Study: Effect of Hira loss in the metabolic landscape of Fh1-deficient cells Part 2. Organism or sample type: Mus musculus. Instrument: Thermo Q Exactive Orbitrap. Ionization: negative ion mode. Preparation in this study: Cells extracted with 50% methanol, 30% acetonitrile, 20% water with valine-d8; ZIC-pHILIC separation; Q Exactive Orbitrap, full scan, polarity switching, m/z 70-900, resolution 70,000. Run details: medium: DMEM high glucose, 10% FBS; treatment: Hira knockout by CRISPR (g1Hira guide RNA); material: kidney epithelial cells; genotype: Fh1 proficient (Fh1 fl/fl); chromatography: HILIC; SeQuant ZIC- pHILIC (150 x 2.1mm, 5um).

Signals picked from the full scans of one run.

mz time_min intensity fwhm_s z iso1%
263.475 12.96 5.7e5 18 2 25
115.040 12.96 5.1e5 58 - -
516.973 12.96 1.5e5 10 - -
264.474 12.96 9.3e4 16 - -
126.500 12.96 7.3e4 13 - -
565.961 12.96 6.8e4 19 - -
543.936 12.96 6.6e4 9 - -
123.045 12.96 6.6e4 33 - -
103.999 12.98 3.8e5 13 - -
799.921 12.98 1.4e5 13 - -
626.936 12.98 7.9e4 21 - -
241.217 12.98 7.2e4 10 - -
641.914 12.98 7.0e4 20 - -
98.025 13.00 7.4e5 9 - -
454.977 13.00 3.9e5 8 - -
766.020 13.00 1.7e5 8 - -
219.563 13.00 1.7e5 10 - -
219.164 13.00 1.1e5 32 - -
519.052 13.00 1.0e5 6 - -
552.953 13.00 7.9e4 9 - -
574.936 13.00 7.6e4 8 - -
309.506 13.00 7.2e4 9 - -
101.057 13.00 7.0e4 26 - -
440.133 13.02 2.3e5 9 - -
205.160 13.02 1.3e5 149 - -
137.024 13.02 1.2e5 151 - -
545.968 13.02 1.1e5 21 - -
476.959 13.02 1.0e5 8 - -
191.129 13.02 9.5e4 132 - -
626.953 13.02 6.9e4 24 - -
742.069 13.04 1.6e5 11 1 30
149.009 13.04 9.0e4 15 - -
118.999 13.04 8.3e4 9 - -
445.016 13.04 6.8e4 8 - -
216.981 13.06 4.5e5 11 - -
645.923 13.06 7.5e4 18 - -
303.084 13.11 6.4e5 9 1 12
723.925 13.11 4.5e5 29 - -
401.062 13.11 1.4e5 8 - -
117.019 13.13 7.5e5 16 - -
168.981 13.13 3.6e5 13 - -
401.049 13.13 1.6e5 9 - -
843.882 13.13 9.2e4 18 - -
489.076 13.13 6.6e4 5 - -
194.900 13.15 1.6e5 58 - -
219.187 13.15 1.2e5 306 - -
92.025 13.15 1.1e5 146 - -
745.904 13.15 9.2e4 30 - -
166.975 13.17 1.0e5 16 - -
197.895 13.19 2.8e5 60 - -
630.819 13.19 1.2e5 25 - -
200.174 13.21 6.6e4 101 - -
94.981 13.23 9.3e5 19 - -
84.009 13.23 7.0e5 23 - -
194.082 13.23 7.6e4 122 - -
402.011 13.25 8.6e5 18 1 9
103.999 13.25 3.6e5 75 - -
219.164 13.25 1.1e5 39 - -
338.067 13.25 1.1e5 8 - -
499.988 13.25 1.0e5 19 - -
608.837 13.25 8.8e4 28 - -
146.046 13.25 8.5e4 20 - -
532.843 13.27 1.5e5 26 - -
380.940 13.27 1.2e5 18 - -
143.035 13.27 1.1e5 58 - -
150.971 13.27 6.7e4 8 - -
282.963 13.29 6.5e5 25 - -
178.884 13.29 3.2e5 58 - -
222.122 13.29 9.8e4 63 - -
387.035 13.29 9.3e4 6 - -
370.979 13.32 2.3e5 13 - -
289.068 13.32 1.8e5 9 - -
192.023 13.32 6.9e4 19 - -
284.911 13.34 2.6e5 19 - -
180.981 13.34 2.5e5 21 - -
305.069 13.36 6.3e5 10 2 26
138.971 13.36 6.1e5 5 - -
709.123 13.36 3.3e5 9 1 25
633.128 13.36 1.0e5 6 - -
731.104 13.36 9.3e4 9 - -
184.958 13.36 7.5e4 6 - -
371.538 13.38 6.3e5 10 2 27
88.988 13.38 6.0e5 6 - -
588.075 13.38 3.4e5 10 1 17
434.865 13.38 1.6e5 25 - -
199.134 13.38 9.6e4 147 - -
807.101 13.38 9.4e4 8 - -
829.081 13.38 7.3e4 9 - -
117.019 13.40 7.0e5 42 - -
744.085 13.40 6.2e5 10 1 24
275.089 13.42 1.3e5 9 - -
186.965 13.42 9.9e4 9 - -
102.020 13.42 9.3e4 134 - -
238.910 13.42 8.8e4 27 - -
525.993 13.42 7.0e4 16 - -
336.888 13.44 1.6e5 25 - -
194.906 13.44 1.2e5 18 - -
140.966 13.44 8.9e4 8 - -
96.973 13.44 7.4e4 27 - -
145.087 13.44 7.3e4 8 - -
